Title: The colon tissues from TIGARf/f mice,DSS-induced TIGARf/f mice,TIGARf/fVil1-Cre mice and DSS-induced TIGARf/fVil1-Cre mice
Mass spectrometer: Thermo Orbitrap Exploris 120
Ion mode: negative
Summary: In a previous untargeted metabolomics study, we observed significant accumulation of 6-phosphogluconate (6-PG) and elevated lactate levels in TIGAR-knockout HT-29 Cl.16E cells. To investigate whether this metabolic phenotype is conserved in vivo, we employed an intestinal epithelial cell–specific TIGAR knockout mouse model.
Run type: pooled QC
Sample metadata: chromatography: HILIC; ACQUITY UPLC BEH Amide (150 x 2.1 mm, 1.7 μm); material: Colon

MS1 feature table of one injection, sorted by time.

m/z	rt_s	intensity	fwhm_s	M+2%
790.5601	188	9.4e5	3	13
213.9263	188	2.1e5	51	-
791.5186	188	1.4e5	6	-
872.5633	188	1.4e5	3	-
773.5414	188	1.2e5	5	-
788.5452	189	5.6e5	5	-
212.9274	189	3.0e5	35	-
149.0244	189	2.2e5	11	-
176.9810	189	1.9e5	32	-
213.9057	189	1.9e5	50	-
766.5135	189	1.3e5	3	-
222.9521	189	6.8e5	54	-
722.5128	189	4.4e5	4	-
210.9311	189	3.8e5	28	-
392.9639	189	2.2e5	68	-
159.1027	189	1.8e5	9	-
750.5423	189	1.4e5	5	-
765.5025	189	1.1e5	3	-
356.9641	189	1.0e5	15	-
465.9864	189	1.0e5	31	-
377.9665	190	1.3e5	43	-
203.0329	190	1.3e5	5	-
319.9535	190	9.8e4	12	-
121.0295	191	1.1e6	6	-
145.0407	191	1.2e5	14	-
279.0187	191	1.0e5	5	-
162.9399	191	9.9e4	32	-
762.5309	191	2.4e5	4	-
231.9436	191	2.0e5	39	-
764.5437	191	1.1e5	2	-
456.9951	192	1.5e5	33	-
118.0160	192	1.4e5	15	-
233.9580	192	1.2e5	4	-
143.9915	192	1.1e6	43	-
202.0263	192	3.9e5	113	-
117.0191	192	3.7e5	4	-
275.0086	192	2.7e5	4	-
199.0223	192	2.6e5	4	-
189.0040	192	1.4e5	4	-
281.0256	192	1.2e5	3	-
215.9020	192	1.2e5	36	-
119.0237	192	1.1e5	7	-
286.9726	192	1.1e5	3	-
122.9758	193	8.6e5	8	-
116.9725	193	4.7e5	31	-
237.9503	193	4.1e5	52	-
191.8581	193	2.6e5	18	-
201.9970	193	1.9e5	4	-
170.8874	193	1.8e5	18	-
764.5182	193	1.6e5	3	-
118.9695	193	1.6e5	26	-
206.0129	193	1.2e5	3	-
232.9598	193	1.1e5	3	-
218.8765	193	7.6e5	36	-
194.9557	193	3.1e5	48	-
301.9807	193	3.0e5	40	-
762.5056	193	2.5e5	2	-
766.5400	193	2.0e5	4	-
383.9832	193	1.5e5	50	-
161.0218	193	1.4e5	7	-
214.1449	193	1.0e5	4	-
119.9470	194	8.6e5	30	-
92.9280	194	2.4e5	14	-
369.9176	194	1.0e5	18	-
192.9588	195	8.9e5	48	-
204.0000	195	2.7e5	53	-
283.0286	195	2.4e5	77	-
206.9746	195	2.1e5	31	-
274.9616	195	1.7e5	24	-
162.8425	195	1.2e5	13	-
178.9782	195	1.2e5	31	-
738.5081	195	1.1e5	3	-
200.9047	195	1.1e5	26	-
167.8368	195	1.8e5	21	-
193.8543	195	1.1e5	21	-
190.8593	196	8.0e5	26	-
211.9467	196	5.5e5	27	-
79.9574	196	4.5e5	2	-
146.8635	196	4.2e5	26	-
175.8654	196	2.7e5	41	-
135.0425	196	2.5e5	8	-
160.0374	196	2.3e5	17	-
146.0347	196	2.2e5	7	-
104.0129	196	1.1e5	7	-
108.0316	196	1.0e5	7	-
182.8945	196	1.0e5	11	-
434.0031	197	5.2e5	3	-
279.9566	197	5.1e5	4	-
192.8563	197	4.6e5	26	-
145.0269	197	2.9e5	4	-
262.9053	197	2.7e5	3	-
219.8753	197	2.7e5	15	-
507.0152	197	2.4e5	3	-
319.9061	197	2.3e5	4	-
80.0016	197	2.2e5	4	-
137.0062	197	1.9e5	3	-
185.0002	197	1.9e5	4	-
444.9801	197	1.9e5	3	-
299.9374	197	1.6e5	5	-
378.9660	197	1.5e5	4	-
